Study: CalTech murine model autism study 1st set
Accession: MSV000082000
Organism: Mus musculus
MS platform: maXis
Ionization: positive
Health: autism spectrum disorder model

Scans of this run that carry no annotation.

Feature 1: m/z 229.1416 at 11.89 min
229.1419 / 1000 | 211.1217 / 87 | 204.9847 / 87 | 186.9846 / 80 | 184.8869 / 110 | 160.1137 / 106 | 153.0523 / 87 | 148.0882 / 209 | 145.9467 / 95 | 119.9756 / 84

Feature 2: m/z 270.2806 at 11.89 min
270.2825 / 1000 | 234.9711 / 88 | 230.1273 / 115 | 182.1552 / 55 | 159.1031 / 134 | 157.9778 / 97 | 148.9739 / 74 | 83.0849 / 101

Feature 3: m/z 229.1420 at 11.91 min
229.1432 / 1000 | 187.0579 / 100 | 163.9607 / 173 | 155.0711 / 108 | 145.9577 / 145 | 142.9896 / 145 | 130.0896 / 100 | 119.9779 / 108 | 85.0663 / 116

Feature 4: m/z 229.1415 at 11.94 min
229.1419 / 1000 | 190.9008 / 61 | 190.1134 / 59 | 187.9970 / 54 | 187.1227 / 70 | 185.0679 / 54 | 146.9537 / 61 | 137.9869 / 54 | 127.9728 / 59 | 93.0581 / 68

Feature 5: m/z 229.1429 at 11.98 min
229.1391 / 1000 | 202.9648 / 93 | 189.1151 / 142 | 185.0721 / 93 | 181.9549 / 99 | 172.0945 / 109 | 163.9641 / 169 | 155.0773 / 66 | 148.0905 / 66 | 147.0181 / 83

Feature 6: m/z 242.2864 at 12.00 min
242.2847 / 1000 | 202.9581 / 115 | 184.8980 / 81 | 143.0611 / 76 | 113.0577 / 47 | 100.0774 / 99 | 85.0950 / 31

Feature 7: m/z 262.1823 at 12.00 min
262.1835 / 1000 | 230.8911 / 59 | 222.8579 / 59 | 206.1207 / 79 | 189.0910 / 65 | 175.9193 / 65 | 165.0842 / 62 | 162.0982 / 85 | 85.1061 / 71 | 80.9367 / 91

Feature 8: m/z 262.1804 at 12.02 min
262.1825 / 1000 | 255.8205 / 69 | 252.9189 / 77 | 211.8773 / 75 | 189.0950 / 103 | 162.9106 / 87 | 133.1032 / 67 | 132.0531 / 51 | 116.9642 / 57 | 80.9541 / 118

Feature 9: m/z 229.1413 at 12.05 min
229.1403 / 1000 | 213.1136 / 103 | 211.1237 / 113 | 188.9813 / 68 | 186.9847 / 158 | 163.9644 / 96 | 154.1478 / 72 | 104.0521 / 79 | 86.0946 / 89 | 82.9464 / 103

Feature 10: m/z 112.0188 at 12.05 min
106.0143 / 676 | 101.0116 / 173 | 100.0175 / 481 | 99.0047 / 124 | 97.9987 / 59 | 97.0114 / 1000 | 89.0004 / 324 | 88.0062 / 584

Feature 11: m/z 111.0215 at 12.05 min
111.0193 / 209 | 109.0168 / 589 | 106.0163 / 642 | 100.0127 / 388 | 98.0048 / 231 | 97.0108 / 1000 | 88.0046 / 209

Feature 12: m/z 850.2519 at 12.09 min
445.1208 / 298 | 372.0988 / 215 | 371.1033 / 583 | 359.0276 / 249 | 356.0708 / 245 | 355.0697 / 1000 | 299.0631 / 486 | 285.0104 / 217 | 225.0423 / 214 | 223.0645 / 304

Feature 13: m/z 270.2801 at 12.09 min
270.2833 / 1000 | 232.9691 / 45 | 226.2519 / 40 | 212.1422 / 85 | 189.9908 / 59 | 170.0459 / 45 | 149.0632 / 48 | 137.0478 / 88 | 127.8567 / 76

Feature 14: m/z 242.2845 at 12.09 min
242.2859 / 1000 | 233.9046 / 48 | 227.0987 / 29 | 224.1656 / 36 | 216.9982 / 31 | 202.1348 / 29 | 185.8903 / 31 | 185.1094 / 41 | 173.0970 / 39 | 82.9434 / 63

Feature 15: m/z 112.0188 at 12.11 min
109.0196 / 364 | 107.0141 / 295 | 106.0620 / 420 | 106.0147 / 1000 | 101.0105 / 295 | 100.0444 / 477 | 100.0141 / 352 | 97.0114 / 432 | 88.0038 / 352 | 83.9959 / 432

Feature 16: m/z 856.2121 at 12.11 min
856.2109 / 1000 | 447.1203 / 442 | 446.1131 / 397 | 371.0993 / 329 | 357.0604 / 314 | 355.0732 / 326 | 299.0687 / 300 | 285.0083 / 386 | 266.9987 / 292 | 225.0438 / 371

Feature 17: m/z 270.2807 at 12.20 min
270.2807 / 1000 | 214.0964 / 79 | 158.0696 / 88 | 153.1237 / 88 | 148.9848 / 70 | 148.0900 / 76 | 147.0739 / 88 | 135.0063 / 217 | 112.1154 / 65 | 97.0657 / 103

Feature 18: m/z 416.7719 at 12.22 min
414.2956 / 247 | 369.7848 / 95 | 248.8686 / 113 | 199.0529 / 104 | 190.9004 / 273 | 173.0851 / 121 | 165.9298 / 147 | 133.9188 / 108 | 82.9504 / 117 | 80.9473 / 1000

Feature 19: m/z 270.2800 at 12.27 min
270.2814 / 1000 | 268.2681 / 155 | 213.1509 / 92 | 133.0628 / 167 | 124.0856 / 71 | 81.9236 / 63 | 80.9493 / 75

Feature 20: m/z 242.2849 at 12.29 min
242.2870 / 1000 | 186.2246 / 61 | 184.8943 / 72 | 157.0860 / 52 | 116.0537 / 107 | 90.9771 / 55 | 82.9438 / 61

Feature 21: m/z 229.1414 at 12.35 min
229.1398 / 1000 | 214.0988 / 88 | 190.1156 / 67 | 184.8884 / 67 | 181.9735 / 170 | 163.9628 / 132 | 149.0810 / 53 | 119.9755 / 197

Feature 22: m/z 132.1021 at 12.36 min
132.1039 / 512 | 123.9604 / 67 | 121.9667 / 207 | 113.0166 / 84 | 111.0193 / 194 | 107.0132 / 114 | 106.0161 / 117 | 97.0620 / 84 | 86.0976 / 1000 | 78.9981 / 64

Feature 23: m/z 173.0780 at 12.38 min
173.0786 / 1000 | 157.0756 / 58 | 155.0590 / 101 | 87.0458 / 191

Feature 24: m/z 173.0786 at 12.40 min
173.0777 / 1000 | 169.9491 / 43 | 157.0002 / 169 | 150.9724 / 87 | 129.1484 / 94 | 90.9783 / 94 | 87.0444 / 185

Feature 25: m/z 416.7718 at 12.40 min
415.1796 / 155 | 348.9272 / 125 | 288.9348 / 112 | 248.8658 / 168 | 228.0252 / 103 | 192.9051 / 112 | 151.0007 / 112 | 119.0849 / 112 | 82.9438 / 237 | 80.9496 / 1000

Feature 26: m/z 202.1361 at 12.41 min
202.1376 / 1000 | 184.9909 / 85 | 179.9588 / 93 | 164.9281 / 117 | 161.0934 / 287 | 154.0022 / 93 | 128.1462 / 97 | 120.0600 / 332 | 117.9835 / 142 | 114.9570 / 89

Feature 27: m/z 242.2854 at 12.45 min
242.2869 / 1000 | 240.2347 / 77 | 227.7719 / 67 | 187.2325 / 64 | 186.1322 / 44 | 184.8846 / 141 | 158.9633 / 74 | 143.9713 / 104 | 125.0336 / 67 | 82.9476 / 84

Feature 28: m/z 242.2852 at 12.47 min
242.2881 / 1000 | 202.9976 / 76 | 182.2026 / 104 | 178.9592 / 66 | 167.1786 / 51 | 160.1052 / 79 | 140.0761 / 127 | 135.0787 / 89 | 107.9673 / 114

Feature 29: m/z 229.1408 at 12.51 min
229.1426 / 1000 | 211.1294 / 83 | 204.9933 / 95 | 188.9095 / 89 | 186.9822 / 80 | 186.1124 / 68 | 161.1057 / 77 | 148.0918 / 77 | 135.0536 / 74 | 119.9692 / 107

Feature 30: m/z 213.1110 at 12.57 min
213.1122 / 638 | 194.0757 / 66 | 170.1785 / 49 | 167.0491 / 98 | 153.1580 / 136 | 131.9738 / 73 | 131.9318 / 91 | 130.0856 / 1000

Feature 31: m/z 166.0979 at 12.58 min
166.0996 / 1000 | 125.0756 / 95 | 124.0870 / 434 | 124.0526 / 50 | 123.0948 / 87 | 120.0798 / 59 | 107.0877 / 70 | 98.0598 / 50 | 83.0590 / 112 | 80.9492 / 230

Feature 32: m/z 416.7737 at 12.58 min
415.2177 / 158 | 377.9670 / 103 | 361.2121 / 135 | 333.0518 / 103 | 248.8596 / 138 | 233.0321 / 138 | 232.9769 / 100 | 205.0559 / 100 | 144.0811 / 103 | 80.9479 / 1000

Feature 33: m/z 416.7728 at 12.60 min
415.1864 / 135 | 370.2874 / 100 | 226.8827 / 103 | 225.0043 / 100 | 206.8862 / 86 | 176.0740 / 141 | 140.9770 / 93 | 132.0044 / 100 | 115.9662 / 117 | 80.9492 / 1000

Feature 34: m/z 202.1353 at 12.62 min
202.1370 / 458 | 186.1139 / 139 | 160.1159 / 119 | 142.0671 / 114 | 135.9870 / 104 | 133.9777 / 229 | 120.0585 / 1000 | 119.0842 / 139 | 102.0929 / 164 | 82.9494 / 284

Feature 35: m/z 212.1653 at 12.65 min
212.1674 / 1000 | 176.0396 / 76 | 169.1201 / 76 | 148.9986 / 98 | 135.1217 / 109 | 132.0947 / 112 | 130.0877 / 804 | 129.0470 / 83 | 97.1047 / 196 | 83.0865 / 341

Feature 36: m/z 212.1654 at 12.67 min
212.1676 / 1000 | 195.1191 / 74 | 156.0763 / 58 | 153.1386 / 74 | 130.0870 / 761 | 111.1195 / 100 | 96.9232 / 84

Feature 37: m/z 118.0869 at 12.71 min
118.0876 / 1000 | 100.1116 / 104 | 94.9441 / 92

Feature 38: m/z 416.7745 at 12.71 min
415.2271 / 278 | 415.1909 / 319 | 250.8888 / 171 | 249.9189 / 139 | 190.9044 / 250 | 173.9490 / 148 | 145.0383 / 125 | 90.9768 / 171 | 82.9459 / 130 | 80.9477 / 1000

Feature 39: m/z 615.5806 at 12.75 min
615.5836 / 1000 | 612.8887 / 30 | 612.3972 / 19 | 515.3281 / 24 | 378.9330 / 22 | 315.1490 / 20 | 285.8120 / 20 | 225.1039 / 22 | 222.9850 / 22 | 132.9906 / 39

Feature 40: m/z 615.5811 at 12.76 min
615.5809 / 1000 | 613.4141 / 22 | 612.9003 / 42 | 612.4131 / 35 | 474.2167 / 21 | 399.1634 / 19 | 222.9805 / 24 | 180.1090 / 22 | 126.1033 / 19 | 114.8833 / 21

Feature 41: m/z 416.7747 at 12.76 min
415.2111 / 153 | 248.9264 / 88 | 223.9432 / 107 | 198.0868 / 88 | 190.9058 / 257 | 172.1195 / 98 | 138.9050 / 130 | 132.9883 / 101 | 82.9444 / 153 | 80.9479 / 1000

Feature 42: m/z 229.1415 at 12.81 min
229.1411 / 1000 | 212.0738 / 76 | 211.1288 / 62 | 209.9896 / 49 | 189.1135 / 115 | 163.9687 / 81 | 150.0640 / 73 | 149.0923 / 81 | 135.0778 / 47 | 109.1029 / 102

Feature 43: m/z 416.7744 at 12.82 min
414.9554 / 212 | 400.1529 / 126 | 358.9567 / 140 | 246.9104 / 126 | 191.9061 / 131 | 190.9075 / 216 | 171.1355 / 153 | 123.0810 / 131 | 82.9458 / 469 | 80.9484 / 1000

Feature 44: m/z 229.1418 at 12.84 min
229.1426 / 1000 | 211.1245 / 117 | 186.9821 / 115 | 171.1017 / 67 | 168.9753 / 59 | 163.9465 / 80 | 149.0720 / 69 | 148.0916 / 69 | 137.9897 / 67 | 119.9741 / 77

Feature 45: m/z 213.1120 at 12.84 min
213.1143 / 1000 | 202.0295 / 96 | 172.9585 / 96 | 170.1912 / 103 | 156.0999 / 89 | 149.0170 / 85 | 137.1360 / 60 | 131.0870 / 67 | 130.0856 / 901 | 114.0868 / 110

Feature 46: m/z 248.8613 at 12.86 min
247.1624 / 504 | 193.0956 / 112 | 181.1583 / 54 | 165.1173 / 152 | 161.9111 / 138 | 135.0049 / 71 | 125.0887 / 219 | 124.0871 / 1000 | 124.0657 / 112 | 80.9473 / 732

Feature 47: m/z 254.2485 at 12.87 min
254.2485 / 1000 | 252.1646 / 61 | 198.0970 / 93 | 196.0957 / 132 | 136.0632 / 114 | 123.0425 / 57 | 87.9792 / 89 | 82.9465 / 204 | 80.9484 / 154

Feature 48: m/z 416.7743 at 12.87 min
415.1881 / 193 | 414.3319 / 193 | 245.0739 / 158 | 191.9048 / 188 | 190.9077 / 208 | 182.9217 / 153 | 137.0620 / 238 | 119.9614 / 153 | 82.9528 / 213 | 80.9480 / 1000

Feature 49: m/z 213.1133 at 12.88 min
213.1115 / 1000 | 183.0940 / 66 | 170.1941 / 125 | 157.0599 / 47 | 130.0860 / 646 | 90.0453 / 59 | 86.0620 / 47

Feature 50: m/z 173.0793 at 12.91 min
173.0770 / 1000 | 167.9532 / 44

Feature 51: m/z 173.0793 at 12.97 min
173.1057 / 85 | 173.0804 / 1000 | 173.0166 / 129 | 172.9741 / 76 | 172.1709 / 53 | 172.1306 / 57 | 172.0987 / 72 | 172.0304 / 66

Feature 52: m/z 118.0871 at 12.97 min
118.3217 / 86 | 118.1986 / 56 | 118.0875 / 1000 | 116.9743 / 202

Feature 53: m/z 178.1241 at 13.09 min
178.1245 / 1000 | 161.1193 / 75 | 137.0834 / 87 | 136.0860 / 110 | 119.0491 / 335 | 91.0553 / 110 | 80.9484 / 126

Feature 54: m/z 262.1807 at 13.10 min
262.1824 / 1000 | 245.1474 / 46 | 238.8966 / 36 | 206.1151 / 28 | 205.1199 / 52 | 203.0711 / 25 | 177.1441 / 26 | 164.1085 / 36 | 138.8994 / 25 | 135.0025 / 95

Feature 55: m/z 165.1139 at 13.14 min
165.1149 / 1000 | 148.0883 / 271 | 125.1122 / 47 | 124.0864 / 305 | 120.0745 / 119 | 110.0604 / 95 | 84.0581 / 61 | 80.9477 / 159

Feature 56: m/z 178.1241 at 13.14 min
178.1225 / 1000 | 160.0937 / 96 | 155.0485 / 73 | 124.0910 / 51 | 119.0514 / 121

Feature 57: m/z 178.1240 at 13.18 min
178.1230 / 1000 | 173.9252 / 66 | 161.0806 / 88 | 137.1143 / 73 | 136.0914 / 85 | 119.0515 / 199 | 118.9689 / 60 | 77.0388 / 54

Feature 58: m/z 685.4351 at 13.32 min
685.4391 / 1000 | 642.9161 / 25 | 641.0370 / 23 | 417.2679 / 23 | 407.3703 / 26 | 264.8598 / 28 | 216.9210 / 27 | 200.9590 / 31 | 133.0887 / 35 | 80.9507 / 35

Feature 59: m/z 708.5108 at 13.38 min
708.5098 / 959 | 664.4539 / 266 | 663.4563 / 1000 | 607.3912 / 820 | 551.3310 / 559 | 496.2719 / 389 | 495.2643 / 762 | 440.2067 / 238 | 439.2082 / 420 | 383.1436 / 357

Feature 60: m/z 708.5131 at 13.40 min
708.5137 / 1000 | 664.4672 / 371 | 663.4567 / 947 | 608.3941 / 361 | 607.3936 / 892 | 552.3353 / 291 | 551.3256 / 646 | 495.2673 / 922 | 439.2042 / 565 | 383.1414 / 391

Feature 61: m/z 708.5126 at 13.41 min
708.5116 / 854 | 664.4552 / 278 | 663.4544 / 1000 | 608.3950 / 288 | 607.3926 / 495 | 552.3269 / 446 | 551.3420 / 304 | 496.2666 / 284 | 495.2656 / 582 | 439.2037 / 416

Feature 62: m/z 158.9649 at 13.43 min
158.9657 / 100 | 147.9767 / 115 | 117.9642 / 80 | 90.9771 / 1000 | 87.0553 / 96

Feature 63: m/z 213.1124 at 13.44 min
213.1109 / 1000 | 182.0994 / 92 | 170.1971 / 258 | 165.9529 / 78 | 141.9906 / 60 | 131.9310 / 113 | 130.0866 / 869 | 130.0630 / 95 | 84.0840 / 85

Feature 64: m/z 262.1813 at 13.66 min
262.1816 / 1000 | 245.1512 / 43 | 205.0434 / 35 | 194.8673 / 36 | 165.1401 / 54 | 161.0947 / 46 | 147.1168 / 33 | 143.0765 / 41 | 138.1074 / 35 | 136.9833 / 29

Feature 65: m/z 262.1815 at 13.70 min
262.1815 / 1000 | 207.1271 / 33 | 205.1270 / 39 | 193.1206 / 38 | 179.1082 / 36 | 157.0773 / 32 | 152.9851 / 39 | 123.0543 / 31 | 123.0149 / 33 | 90.9791 / 34

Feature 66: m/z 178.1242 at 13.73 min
178.1240 / 1000 | 173.9421 / 63 | 162.0965 / 52 | 161.0899 / 107 | 150.0752 / 46 | 149.1213 / 86 | 124.0498 / 84 | 119.0479 / 164

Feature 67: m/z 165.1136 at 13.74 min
165.1148 / 1000 | 148.0931 / 135 | 148.0633 / 62 | 124.0882 / 287 | 120.9771 / 70 | 119.9674 / 81 | 110.1054 / 89 | 107.0614 / 87 | 80.9456 / 54

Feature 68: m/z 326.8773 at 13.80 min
308.0967 / 138 | 279.9094 / 299 | 266.9843 / 138 | 261.8994 / 397 | 255.1194 / 134 | 222.8796 / 130 | 158.9654 / 951 | 158.9266 / 134 | 147.0064 / 121 | 90.9774 / 1000

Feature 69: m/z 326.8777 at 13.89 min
325.3191 / 109 | 325.2037 / 112 | 325.1608 / 112 | 325.1101 / 140 | 284.9079 / 161 | 204.1494 / 105 | 197.0656 / 105 | 190.8965 / 123 | 158.9626 / 674 | 90.9776 / 1000

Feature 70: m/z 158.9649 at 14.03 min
158.9637 / 149 | 114.1254 / 48 | 90.9778 / 1000

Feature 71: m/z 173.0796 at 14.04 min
173.0788 / 1000 | 150.9707 / 67 | 148.9729 / 70 | 133.9292 / 60 | 131.9284 / 91 | 87.0437 / 98 | 85.0305 / 81

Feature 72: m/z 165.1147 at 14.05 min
151.1388 / 248 | 148.0795 / 229 | 147.0780 / 190 | 145.9554 / 133 | 125.0681 / 238 | 124.0874 / 1000 | 123.0487 / 133 | 98.9210 / 219 | 96.9186 / 162 | 80.9481 / 286

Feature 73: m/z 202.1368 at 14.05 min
202.1367 / 1000 | 177.9803 / 139 | 159.9632 / 51 | 145.9869 / 129 | 133.9901 / 99 | 122.0554 / 85 | 121.9098 / 68 | 120.0591 / 670 | 80.9440 / 99

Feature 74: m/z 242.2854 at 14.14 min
242.2870 / 1000 | 225.1118 / 58 | 200.0579 / 69 | 184.8886 / 48 | 175.0340 / 28 | 125.0332 / 51 | 106.9465 / 55 | 90.9771 / 58 | 85.1010 / 69

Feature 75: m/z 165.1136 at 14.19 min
165.1156 / 1000 | 148.0896 / 167 | 147.0942 / 82 | 124.0883 / 315 | 123.0844 / 79 | 122.0953 / 56 | 120.0846 / 102 | 108.0867 / 92 | 80.9507 / 82

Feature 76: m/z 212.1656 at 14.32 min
212.1664 / 753 | 170.1923 / 182 | 170.1478 / 98 | 170.1131 / 87 | 132.1765 / 91 | 131.0902 / 105 | 130.0872 / 1000 | 114.1257 / 124 | 97.1012 / 87 | 84.0875 / 87

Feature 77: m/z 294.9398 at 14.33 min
254.2858 / 107 | 252.8845 / 126 | 236.1569 / 184 | 236.1385 / 111 | 226.9528 / 471 | 226.1121 / 115 | 158.9656 / 517 | 158.0196 / 149 | 115.9648 / 111 | 90.9770 / 1000

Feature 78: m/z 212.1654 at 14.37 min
212.1659 / 1000 | 172.0909 / 39 | 153.1053 / 58 | 130.0881 / 725 | 114.1255 / 77 | 97.1036 / 39 | 96.9156 / 46 | 84.0824 / 24 | 83.0855 / 73 | 82.9485 / 43

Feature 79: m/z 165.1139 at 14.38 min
165.1167 / 1000 | 148.0852 / 322 | 145.9536 / 137 | 131.0745 / 127 | 129.9743 / 132 | 125.0776 / 161 | 124.0859 / 400 | 119.9750 / 156 | 80.9401 / 127 | 77.0028 / 127

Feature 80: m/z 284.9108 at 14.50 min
283.2812 / 251 | 279.9011 / 268 | 260.8893 / 155 | 249.8976 / 134 | 241.2749 / 130 | 220.8680 / 130 | 218.9233 / 180 | 216.9193 / 1000 | 82.9445 / 142 | 80.9486 / 247

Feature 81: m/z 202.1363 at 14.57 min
202.1383 / 1000 | 185.1044 / 109 | 179.9842 / 149 | 162.9099 / 119 | 159.9657 / 124 | 158.9900 / 173 | 158.9611 / 109 | 135.0056 / 178 | 120.0568 / 871 | 102.0914 / 158

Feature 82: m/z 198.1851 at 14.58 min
198.1862 / 1000 | 156.1749 / 284 | 140.0765 / 101 | 139.1144 / 183 | 111.1176 / 104 | 83.0869 / 194 | 82.9478 / 162 | 80.9486 / 72

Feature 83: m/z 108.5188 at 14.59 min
98.5123 / 1000

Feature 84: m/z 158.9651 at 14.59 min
158.9637 / 24 | 131.9743 / 49 | 90.9776 / 1000

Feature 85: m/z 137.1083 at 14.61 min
137.1088 / 1000 | 124.0349 / 36 | 121.0879 / 108

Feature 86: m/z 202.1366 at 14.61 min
202.1386 / 1000 | 161.1106 / 71 | 159.9475 / 132 | 156.9785 / 89 | 142.0841 / 68 | 134.0602 / 71 | 128.1449 / 104 | 122.0523 / 80 | 120.0580 / 966 | 91.9784 / 74

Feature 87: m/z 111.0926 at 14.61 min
111.0918 / 1000 | 106.0122 / 119 | 96.9973 / 72

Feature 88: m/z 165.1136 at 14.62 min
165.1154 / 1000 | 148.0866 / 386 | 147.0924 / 68 | 125.0818 / 100 | 124.0878 / 452 | 123.0720 / 52 | 83.0622 / 105 | 75.9519 / 61

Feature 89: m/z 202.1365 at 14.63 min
202.1358 / 925 | 181.9806 / 100 | 160.9810 / 75 | 159.9514 / 54 | 150.9743 / 159 | 148.0721 / 70 | 137.9592 / 50 | 133.0767 / 73 | 122.0551 / 172 | 120.0574 / 1000

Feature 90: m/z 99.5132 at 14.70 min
97.0107 / 1000 | 89.0018 / 257 | 88.0044 / 444 | 86.9994 / 198

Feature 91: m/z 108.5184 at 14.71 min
106.0144 / 198 | 100.0136 / 198 | 98.0140 / 1000 | 95.0121 / 321 | 88.0064 / 198 | 87.0036 / 657 | 80.9391 / 221

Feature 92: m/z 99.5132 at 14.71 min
98.0070 / 128 | 97.0808 / 28 | 97.0105 / 1000 | 96.0094 / 153 | 90.0135 / 35 | 89.0004 / 44 | 88.0047 / 333 | 87.0068 / 137 | 79.9969 / 31 | 74.9377 / 45

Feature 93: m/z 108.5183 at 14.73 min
105.0164 / 260 | 98.0163 / 533 | 97.0108 / 192 | 96.0089 / 820 | 95.0114 / 345 | 93.0084 / 126 | 90.0040 / 126 | 87.0051 / 1000 | 77.9991 / 318 | 77.0757 / 157

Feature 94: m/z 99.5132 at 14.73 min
98.0089 / 149 | 97.0105 / 1000 | 96.0106 / 418 | 94.0005 / 23 | 92.9505 / 27 | 90.9530 / 40 | 89.0005 / 41 | 88.0053 / 380 | 87.0046 / 237 | 83.9955 / 31

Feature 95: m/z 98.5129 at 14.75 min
97.0107 / 423 | 96.0096 / 656 | 92.9833 / 53 | 89.0039 / 54 | 88.0803 / 50 | 88.0052 / 220 | 87.9631 / 44 | 87.0049 / 1000 | 78.9992 / 41 | 77.9995 / 169

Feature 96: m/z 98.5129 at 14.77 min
97.0097 / 103 | 96.0106 / 1000 | 90.9499 / 59 | 88.9504 / 28 | 88.0236 / 48 | 88.0047 / 113 | 87.0048 / 863 | 86.0073 / 70 | 82.9971 / 35 | 78.0003 / 121

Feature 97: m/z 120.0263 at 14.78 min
117.0155 / 328 | 111.0157 / 523 | 108.0160 / 1000 | 103.9528 / 328 | 97.0157 / 523 | 96.0103 / 418 | 88.0059 / 537 | 79.0156 / 179

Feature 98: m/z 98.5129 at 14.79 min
97.0111 / 192 | 96.0103 / 758 | 95.0138 / 21 | 93.0019 / 36 | 88.0042 / 73 | 87.0049 / 1000 | 86.0067 / 75 | 82.9970 / 27 | 79.0001 / 26 | 77.9986 / 107

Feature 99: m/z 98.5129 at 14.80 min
97.0083 / 37 | 96.0102 / 813 | 95.0135 / 88 | 90.9500 / 66 | 90.0115 / 22 | 88.9503 / 22 | 87.0054 / 1000 | 86.0075 / 66 | 77.9996 / 51 | 76.9993 / 32

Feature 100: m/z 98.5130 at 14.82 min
96.0100 / 730 | 95.0117 / 92 | 90.9484 / 61 | 87.0050 / 1000 | 86.0032 / 20 | 77.9996 / 146 | 77.0020 / 55

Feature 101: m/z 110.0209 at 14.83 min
105.0157 / 70 | 99.9495 / 77 | 99.0139 / 318 | 98.0161 / 102 | 97.0094 / 38 | 96.0108 / 514 | 95.0145 / 22 | 87.0051 / 1000 | 86.0075 / 126 | 78.0002 / 111

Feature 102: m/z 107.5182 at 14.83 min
97.9534 / 316 | 95.0145 / 253 | 94.0210 / 380 | 93.0222 / 418 | 88.9571 / 304 | 86.0075 / 1000 | 85.1171 / 165 | 84.0161 / 405 | 77.0046 / 557

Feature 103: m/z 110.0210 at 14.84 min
105.0154 / 55 | 99.9476 / 36 | 99.0141 / 268 | 98.0160 / 75 | 97.0109 / 36 | 96.0106 / 495 | 95.0116 / 30 | 87.0052 / 1000 | 86.0080 / 63 | 77.9995 / 95

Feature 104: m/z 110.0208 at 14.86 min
110.0219 / 31 | 105.0150 / 87 | 99.9485 / 44 | 99.0141 / 272 | 98.0149 / 73 | 96.0099 / 670 | 95.0126 / 59 | 87.0050 / 1000 | 86.0073 / 80 | 77.9998 / 147

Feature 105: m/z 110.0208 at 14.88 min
110.0203 / 37 | 105.0168 / 68 | 99.9486 / 65 | 99.0142 / 326 | 98.0143 / 85 | 96.0106 / 744 | 87.0051 / 1000 | 86.0074 / 180 | 82.9984 / 32 | 77.9998 / 157

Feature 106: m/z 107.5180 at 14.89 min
102.9725 / 211 | 100.9923 / 149 | 99.0121 / 273 | 97.9555 / 186 | 95.0338 / 211 | 95.0116 / 236 | 93.0207 / 944 | 88.0058 / 168 | 86.0063 / 1000

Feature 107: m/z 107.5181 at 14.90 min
98.9534 / 406 | 97.9522 / 377 | 96.0102 / 478 | 93.0227 / 1000 | 90.9491 / 290 | 87.0048 / 493 | 86.0070 / 594 | 82.9970 / 391

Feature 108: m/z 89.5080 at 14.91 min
87.0050 / 1000 | 86.0078 / 74 | 77.9998 / 90

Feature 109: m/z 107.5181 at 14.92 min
98.0164 / 252 | 95.0290 / 252 | 95.0141 / 607 | 93.0211 / 1000 | 88.9525 / 196 | 87.0037 / 327 | 86.0054 / 710

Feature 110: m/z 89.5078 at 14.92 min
87.0052 / 1000 | 86.0078 / 100 | 77.9990 / 79

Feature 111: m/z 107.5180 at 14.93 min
99.9479 / 214 | 95.1220 / 155 | 95.0129 / 835 | 93.0204 / 835 | 88.9494 / 117 | 87.0055 / 243 | 86.0069 / 1000

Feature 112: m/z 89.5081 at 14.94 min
87.0053 / 1000 | 86.0072 / 69 | 82.9971 / 23 | 77.9999 / 105

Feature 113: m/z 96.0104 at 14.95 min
96.0099 / 484 | 94.0667 / 47 | 90.9472 / 143 | 89.9609 / 23 | 88.9531 / 57 | 87.0345 / 26 | 87.0054 / 1000 | 86.0077 / 484 | 81.9371 / 33 | 78.0005 / 103

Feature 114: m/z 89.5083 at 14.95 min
88.0055 / 33 | 87.0052 / 1000 | 86.0081 / 40 | 77.9998 / 65

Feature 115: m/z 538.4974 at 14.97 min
528.7861 / 190 | 510.0017 / 234 | 507.4917 / 1000 | 498.4926 / 805 | 478.7587 / 190 | 471.2711 / 168 | 459.4558 / 190 | 420.6707 / 168 | 334.2150 / 190 | 248.9146 / 177

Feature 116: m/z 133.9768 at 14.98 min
131.9748 / 935 | 122.9663 / 133 | 113.9636 / 1000 | 108.9593 / 157 | 103.9598 / 104 | 100.9432 / 523 | 92.9491 / 196 | 90.9488 / 942 | 86.0982 / 627 | 74.9367 / 128

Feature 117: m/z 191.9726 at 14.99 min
191.9721 / 215 | 173.9877 / 138 | 171.9913 / 305 | 168.9772 / 151 | 164.9856 / 1000 | 150.9695 / 427 | 149.9626 / 182 | 149.0117 / 184 | 132.9591 / 435 | 108.9582 / 186

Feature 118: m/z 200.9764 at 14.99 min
195.9677 / 326 | 177.9808 / 484 | 177.9580 / 631 | 175.9865 / 1000 | 136.9534 / 730 | 133.9911 / 276 | 118.9450 / 657 | 116.9762 / 381 | 98.9765 / 488 | 90.9486 / 326
